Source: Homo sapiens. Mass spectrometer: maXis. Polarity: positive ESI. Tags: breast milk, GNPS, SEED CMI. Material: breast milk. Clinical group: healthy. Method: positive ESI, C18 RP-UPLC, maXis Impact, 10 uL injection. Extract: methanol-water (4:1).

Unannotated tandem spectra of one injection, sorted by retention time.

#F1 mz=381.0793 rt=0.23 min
strong (>30%): 381.0797
weak (<5%): 347.0907 305.0644 179.0132 296.0559 203.0166

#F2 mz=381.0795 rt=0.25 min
strong (>30%): 381.0793
medium (5-30%): 366.1444 174.0414 156.0664

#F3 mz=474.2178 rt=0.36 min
strong (>30%): 132.1015 86.0971
medium (5-30%): 145.0484 133.1051 163.0613
weak (<5%): 91.0386 85.0282

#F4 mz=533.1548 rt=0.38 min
strong (>30%): 362.0961 272.0648 353.0911 191.0388
medium (5-30%): 263.0588 200.0442 281.0689 182.0329 321.0481 261.0281 344.0833 279.0400 363.0988
weak (<5%): 332.0872

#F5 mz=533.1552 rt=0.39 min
strong (>30%): 362.0957 272.0643 353.0897 191.0373
medium (5-30%): 281.0686 263.0591 200.0433 182.0329 321.0472 279.0383 261.0289 344.0851 363.0997 381.0676

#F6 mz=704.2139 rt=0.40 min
strong (>30%): 365.1051 362.0963
medium (5-30%): 163.0598 366.1086 353.0904
weak (<5%): 325.1129 145.0493 272.0655

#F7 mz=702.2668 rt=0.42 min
strong (>30%): 362.0961 163.0595
medium (5-30%): 145.0493 325.1125 353.0906 365.1045 281.0708 363.1009 272.0641 263.0595 343.1247
weak (<5%): 127.0381 326.1147 164.0637

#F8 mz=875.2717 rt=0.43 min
strong (>30%): 362.0966
medium (5-30%): 533.1529 363.0982 533.6546 353.0902

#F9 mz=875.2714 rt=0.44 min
strong (>30%): 362.0965
medium (5-30%): 533.1542 363.0978
weak (<5%): 353.0928 533.6588

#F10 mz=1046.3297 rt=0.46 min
strong (>30%): 362.0961 533.1547
medium (5-30%): 533.6555 365.1055 534.1585 363.0994 325.1143
weak (<5%): 343.1237 163.0604

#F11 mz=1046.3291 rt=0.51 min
strong (>30%): 362.0965 533.1534
medium (5-30%): 533.6562 365.1074 534.1525 363.0995 163.0588 325.1159
weak (<5%): 343.1219 366.1047 534.6580

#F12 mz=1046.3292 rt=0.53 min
strong (>30%): 362.0958 533.1551
medium (5-30%): 365.1067 533.6550 534.1553 163.0608
weak (<5%): 363.1019 343.1247 325.1118

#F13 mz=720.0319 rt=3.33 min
strong (>30%): 183.1482 211.1450 157.1074 575.9380
medium (5-30%): 199.0712 576.2584 112.0877 104.0518 339.2423 716.0588 217.0794 692.7101 227.0983 129.0994

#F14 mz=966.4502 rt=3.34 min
strong (>30%): 326.1721 966.4478 310.1758 231.0967 540.2612 542.2452 344.1804 213.0889 524.2374 655.3253 308.1615 560.2587 673.3334 541.2713

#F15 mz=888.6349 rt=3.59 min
strong (>30%): 286.1747 183.1490
medium (5-30%): 211.1440 287.1823 189.1215 191.1197 120.0808 184.1516 219.1116 676.3164 824.3715 213.0831 212.1485 751.7509

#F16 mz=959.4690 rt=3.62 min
strong (>30%): 286.1755
medium (5-30%): 211.1434 183.1477 287.1779 385.2436
weak (<5%): 189.1242 858.4019 858.8987 212.1492

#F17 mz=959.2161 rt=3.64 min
strong (>30%): 286.1779 211.1431 183.1508
medium (5-30%): 287.1762 385.2422 189.1241 859.1508 858.8993 102.0533 729.3505 302.1712
weak (<5%): 171.1146 184.1535 212.1400

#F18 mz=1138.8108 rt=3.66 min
strong (>30%): 286.1758
medium (5-30%): 287.1790 211.1446 1138.8026 183.1487 502.9901 1042.9885 262.1677 1067.9054 187.1464 402.2444 848.4131 1010.2310 1074.5291

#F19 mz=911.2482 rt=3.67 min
strong (>30%): 286.1760
medium (5-30%): 233.1636 211.1436 183.1481 287.1780 189.1245 261.1611 120.0817 129.1013
weak (<5%): 332.1956 86.0957 212.1460 219.1104 262.1664

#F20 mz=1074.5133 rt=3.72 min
strong (>30%): 286.1757
medium (5-30%): 287.1824 211.1438 183.1485 979.4704 940.0888 940.4274 287.2099
weak (<5%): 846.0643 979.1514 845.7205 902.7286 940.7814 373.1610

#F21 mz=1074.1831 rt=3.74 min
strong (>30%): 286.1761
medium (5-30%): 211.1471 212.1485 287.1864 385.2443 365.1063 288.1812
weak (<5%): 183.1499 839.8535 729.2812 979.0999 556.2086 183.2122 189.1265

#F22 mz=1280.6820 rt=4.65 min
strong (>30%): 226.1193 1136.1039 410.2403 566.3326 453.2450 268.1639 1135.6053 578.3018 1136.6040 1242.6971 340.1636 211.1420 183.1505 367.2345

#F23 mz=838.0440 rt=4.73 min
strong (>30%): 226.1174 227.1016 211.1437 183.1497
medium (5-30%): 245.1320 198.1270 340.1652 199.1071 367.2320 217.1356 136.0730 410.2379 120.0796 169.1320

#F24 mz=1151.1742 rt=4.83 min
strong (>30%): 226.1179 584.3084 183.1492 340.1605 211.1435 410.2398 473.2386 244.1672 367.2338 677.3924 282.1802 268.1663 344.1956 169.0974

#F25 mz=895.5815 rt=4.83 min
strong (>30%): 226.1191 211.1446 183.1503 268.1638 340.1632 261.1253 233.1266
medium (5-30%): 566.3285 367.2337 169.0957 245.1261 410.2364 453.2422 227.1238

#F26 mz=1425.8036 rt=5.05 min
strong (>30%): 226.1177 436.2528 624.3748 598.2997 511.2870 211.1459
medium (5-30%): 183.1478 323.1729 470.2449 697.3684 1059.6119 408.2559 640.8774 327.1640

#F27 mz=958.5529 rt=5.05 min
strong (>30%): 226.1184 183.1488 211.1428
medium (5-30%): 198.1243 323.1727 629.3257 245.1310 436.2564 226.1515 136.0744 453.2433 511.2860 169.1325 339.2027

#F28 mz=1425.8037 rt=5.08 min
strong (>30%): 226.1188 436.2554 408.2606 183.1481 323.1711
medium (5-30%): 511.2863 211.1423 624.3694 470.2410 640.3768 598.3001 327.1656 1190.6597 1190.1766

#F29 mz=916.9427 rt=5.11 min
strong (>30%): 226.1176 211.1432 183.1476 323.1693 354.1767 624.3710
medium (5-30%): 640.3762 226.1529 198.1233 436.2538 511.2834 110.0703 101.0699 507.2260

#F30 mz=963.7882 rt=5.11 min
strong (>30%): 226.1185 183.1497 211.1412
medium (5-30%): 198.1235 624.3690 245.1291 436.2540 217.1337 169.1313 410.2411 227.1185 473.2386 136.0762 578.3038

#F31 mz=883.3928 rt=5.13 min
strong (>30%): 226.1184 183.1488 211.1447
medium (5-30%): 198.1246 323.1701 115.0858 436.2609 226.1540 136.0737 261.1229 354.1718 268.1659 327.1627 340.1617

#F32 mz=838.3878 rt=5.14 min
strong (>30%): 226.1183 183.1481 198.1232
medium (5-30%): 211.1474 115.0864 120.0769 233.1278 453.2495 578.2923 129.1014 470.2375 340.1579 567.3192 169.1001

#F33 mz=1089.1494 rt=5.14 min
strong (>30%): 226.1181 183.1489
medium (5-30%): 211.1443 268.1293 323.1701 624.3730 436.2536 217.1344 354.1744 470.2417 453.2435 198.1245 410.2350 227.1259

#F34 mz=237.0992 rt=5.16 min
strong (>30%): 237.1001
medium (5-30%): 219.0899 201.0782 183.0722 128.9816
weak (<5%): 149.0177 190.0188 165.0042 178.1229 153.9973 173.9912 98.9749 161.0164 146.9937

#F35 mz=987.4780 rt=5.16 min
strong (>30%): 226.1184 183.1476 640.3791 323.1707
medium (5-30%): 436.2552 211.1457 354.1784 339.2059 198.1251 624.3713 453.2433 507.2223 511.2857 753.4388

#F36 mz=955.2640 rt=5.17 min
strong (>30%): 226.1178 169.1328 183.1508 211.1446
medium (5-30%): 339.2026 198.1221 453.2500 629.3217 354.1795 436.2569 698.3400 323.1747 716.3560 212.1459

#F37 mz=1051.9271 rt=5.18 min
strong (>30%): 226.1191 183.1490 203.1201 436.2576 323.1709 197.1306 211.1437 598.2960 354.1723
medium (5-30%): 115.0878 624.3784 511.2956 327.1675 697.3774

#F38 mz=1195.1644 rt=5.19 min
strong (>30%): 226.1186 183.1479 268.1282 511.2863 381.2134 211.1452 399.2224 286.1389 323.1728
medium (5-30%): 436.2557 1060.6066 1143.6409 470.2448 624.3729

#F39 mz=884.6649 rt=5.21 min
strong (>30%): 226.1171 183.1493
medium (5-30%): 227.1007 129.1036 136.0748 211.1447 282.1805 354.1807 453.2437 115.0857 480.3327 261.1157 173.1260 318.1488

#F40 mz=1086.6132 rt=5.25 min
strong (>30%): 226.1181 183.1491 381.2130 354.1768 268.1292 211.1439 436.2535 286.1391
medium (5-30%): 323.1717 399.2209 169.1311 453.2461 624.3719 1059.6089

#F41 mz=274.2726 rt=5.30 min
strong (>30%): 274.2739
medium (5-30%): 256.2608 88.0795 257.2671 149.0173 106.0923
weak (<5%): 106.1341 252.9740 212.2424 102.0913 194.9500 182.9298 131.0455 172.9509

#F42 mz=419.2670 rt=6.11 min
strong (>30%): 265.1331 247.1215
medium (5-30%): 211.0995 229.1096 266.1345 283.1430 248.1234
weak (<5%): 230.1140 267.1336

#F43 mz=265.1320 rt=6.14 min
strong (>30%): 265.1321 247.1212 229.1091
medium (5-30%): 211.1017 230.1152
weak (<5%): 97.0277 122.0317 170.8546 149.0141 223.0818 212.0112 106.0756 112.9897 249.1230

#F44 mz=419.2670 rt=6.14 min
strong (>30%): 265.1305 247.1216
medium (5-30%): 229.1125 211.0998 248.1241 266.1288 283.1513 309.1743 150.9676 339.2194 187.0246 148.0037
weak (<5%): 193.9410 146.9460

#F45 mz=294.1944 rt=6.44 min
strong (>30%): 275.1530 149.0138 131.0009 167.0214 257.1413
medium (5-30%): 223.0512 239.1305 276.1591 258.1498 185.0326 134.9951 82.0789 275.2126 219.1718

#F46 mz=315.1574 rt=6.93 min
strong (>30%): 275.1519 293.1689
medium (5-30%): 257.1434 239.1303 258.1445 271.0993 149.0606 181.0502 293.2133
weak (<5%): 294.1646 277.2018 146.9965 268.0667 291.1177

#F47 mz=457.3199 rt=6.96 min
strong (>30%): 275.1529 293.1621
medium (5-30%): 257.1414 239.1322 276.1581 277.1844 311.1741
weak (<5%): 294.1637

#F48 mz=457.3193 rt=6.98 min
strong (>30%): 275.1528 293.1624
medium (5-30%): 257.1423 239.1317 276.1546 277.1863 311.1707
weak (<5%): 258.1469 294.1657 275.2427

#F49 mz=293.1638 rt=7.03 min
strong (>30%): 275.1522 257.1445 239.1278
medium (5-30%): 276.1529 277.1870 258.1452 80.9669 158.9217 277.1591 213.8747 109.1075 266.2464 143.0827 216.0181

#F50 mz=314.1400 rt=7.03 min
strong (>30%): 275.1531 257.1408
medium (5-30%): 293.1664 239.1329 229.0518 269.0809 276.1569 271.1189 255.1107 272.1084 213.9583 105.0676 285.1432 116.9702

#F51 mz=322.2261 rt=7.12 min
strong (>30%): 303.1834 167.0219 267.1646 112.0266 223.0479
medium (5-30%): 149.0102 131.0054 285.1710 304.1894 293.1562 153.0030 100.9928 232.9153 211.2062

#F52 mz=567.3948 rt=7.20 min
strong (>30%): 303.1854 301.1669
medium (5-30%): 283.1588 321.1965 567.3912 285.1760 267.1646 304.1877 265.1485 325.2381 341.2015
weak (<5%): 359.2132 378.1771 339.2088

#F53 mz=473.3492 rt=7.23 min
strong (>30%): 303.1836 223.0488 359.2115 217.1265 377.2215
medium (5-30%): 285.1724 167.0218 322.7267 322.2244 267.1614 149.0112 285.2441 112.0279 321.1931

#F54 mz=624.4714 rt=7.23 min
strong (>30%): 622.0292 325.2346
medium (5-30%): 322.2267 540.0078 217.1273 322.7296 477.9915
weak (<5%): 326.2379 475.9927 359.2086

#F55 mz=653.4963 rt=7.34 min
strong (>30%): 325.2350 351.2493
medium (5-30%): 326.2375 352.2539
weak (<5%): 335.7361 223.0511

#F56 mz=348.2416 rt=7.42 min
strong (>30%): 311.1908 329.1973
medium (5-30%): 293.1814 121.1017 167.0217 95.0873 149.0128 237.2193 312.1965 223.0454 330.2004 311.2574 238.2226 233.1076

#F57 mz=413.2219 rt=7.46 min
strong (>30%): 311.1899 329.2008 293.1817
medium (5-30%): 312.1879 295.1899 310.1725 313.1907 207.0124 294.1874 301.0636 161.0191 255.0632 210.0751 268.0932

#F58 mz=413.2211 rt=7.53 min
strong (>30%): 311.1901 329.2002
medium (5-30%): 293.1782 312.1901 221.0986 343.7037 249.1065 338.2064 333.1878 337.1953 319.1859 301.2169 147.0353 180.9838

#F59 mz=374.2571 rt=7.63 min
strong (>30%): 337.2058 319.1968 355.2156
medium (5-30%): 338.2082 167.0228 93.0723 149.0138 263.2386 197.1207 109.1006 95.0844 320.1968 133.1050 131.0005

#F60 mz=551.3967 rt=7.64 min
strong (>30%): 337.2037 374.2587 197.1198
medium (5-30%): 319.1960 374.7607 167.0223 355.2143 263.2380 243.1430 149.0118 131.0017 320.2003 337.2656 338.2088

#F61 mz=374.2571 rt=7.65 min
strong (>30%): 337.2050 319.1919 167.0222
medium (5-30%): 263.2382 355.2158 338.2120 95.0868 123.1175 175.1497 245.2267 119.0854 137.1352 135.1159 105.0752

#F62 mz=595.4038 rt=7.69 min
strong (>30%): 335.1899 317.1790
medium (5-30%): 336.1935 318.1841

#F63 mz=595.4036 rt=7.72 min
strong (>30%): 335.1898 317.1792
medium (5-30%): 336.1911 318.1832
weak (<5%): 337.1991 301.2018

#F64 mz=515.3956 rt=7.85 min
strong (>30%): 223.0492 231.1431 331.2143 112.0279 350.2585 405.2554
medium (5-30%): 387.2416 313.2033 149.0133 167.0231 350.7607 349.2296 225.0539 332.2170

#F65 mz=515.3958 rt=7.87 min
strong (>30%): 223.0484 231.1420 350.2561 331.2160
medium (5-30%): 387.2444 112.0275 167.0213 313.2050 149.0099 350.7643 405.2494 239.2374 295.1921 332.2198

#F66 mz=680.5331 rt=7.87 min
strong (>30%): 353.2661
medium (5-30%): 350.2567 231.1427 354.2685 350.7604

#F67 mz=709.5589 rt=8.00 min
strong (>30%): 353.2658 379.2815
medium (5-30%): 354.2695 380.2851
weak (<5%): 184.0712 376.2743 363.2626

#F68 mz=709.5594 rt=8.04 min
strong (>30%): 353.2662 379.2815
medium (5-30%): 380.2848 354.2701
weak (<5%): 184.0741 355.2683

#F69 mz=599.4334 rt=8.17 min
strong (>30%): 337.2055
medium (5-30%): 319.1933 355.2172 338.2060 356.2157 320.2000
weak (<5%): 321.2277 339.2110

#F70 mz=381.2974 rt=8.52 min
strong (>30%): 189.0046 174.9898 185.0092 203.0217 199.0251 170.9946 181.0510 195.0676
medium (5-30%): 167.0371 187.0062 201.0194 156.9788 143.0016 130.9989

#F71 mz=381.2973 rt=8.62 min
strong (>30%): 189.0050 185.0106 174.9897 381.2998 170.9926 199.0269 203.0223 167.0367 153.0196 171.0294 143.0016 130.9991
medium (5-30%): 149.0087 195.0664

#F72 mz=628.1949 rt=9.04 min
strong (>30%): 355.0706 299.0619 225.0452 223.0645 356.0687 371.1014 285.0096
medium (5-30%): 359.0297 300.0656 281.0512 357.0633 167.0536 360.0283 227.0226

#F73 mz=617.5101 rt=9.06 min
strong (>30%): 617.5167 540.0068
medium (5-30%): 477.9906 314.2802 558.0255 289.9402 313.2818 339.2900 476.0084 192.1100 415.9735 87.0474 475.9794 285.9536

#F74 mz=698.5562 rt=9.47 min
strong (>30%): 262.2525 184.0735
medium (5-30%): 263.2576 514.4574 638.4598 280.2645 533.3244 515.4543 250.2506 264.2605 365.1100 675.4673 503.4876
weak (<5%): 337.2806

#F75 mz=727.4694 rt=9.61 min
strong (>30%): 184.0730 727.4595
medium (5-30%): 362.2784 361.2798 364.2587 583.4991 704.4702 337.2774 269.2231 417.2644 533.3300 649.4232 363.2775 704.9728

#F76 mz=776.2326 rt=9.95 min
strong (>30%): 355.0705 299.0610 223.0635 359.0282 356.0727 285.0093
medium (5-30%): 225.0434 429.0888 357.0670 360.0250 167.0553 281.0499 341.0226 371.0977

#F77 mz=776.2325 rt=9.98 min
strong (>30%): 355.0693 359.0277 299.0581 429.0873 223.0611 356.0692
medium (5-30%): 357.0712 281.0507 285.0125 341.0151 300.0595 371.0969 224.0631 297.0830

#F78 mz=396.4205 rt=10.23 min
strong (>30%): 396.4231
medium (5-30%): 200.1978 256.2668 228.2361 394.3506 172.1670 284.2957 186.2188 214.2141 181.0362 217.8669 271.2368 226.0643 231.1337

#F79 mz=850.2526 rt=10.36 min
strong (>30%): 355.0670 356.0740 359.0273 223.0611 371.1012 299.0618 429.0867 357.0683
medium (5-30%): 341.0169 445.1192 372.1061 361.0216 224.0656 281.0522

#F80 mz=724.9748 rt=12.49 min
strong (>30%): 701.9601 703.9559
medium (5-30%): 683.9518 602.0125 713.9590 711.9395 663.9429 681.9467 230.8916 562.6879 256.9036 702.9628 684.9596 685.9496
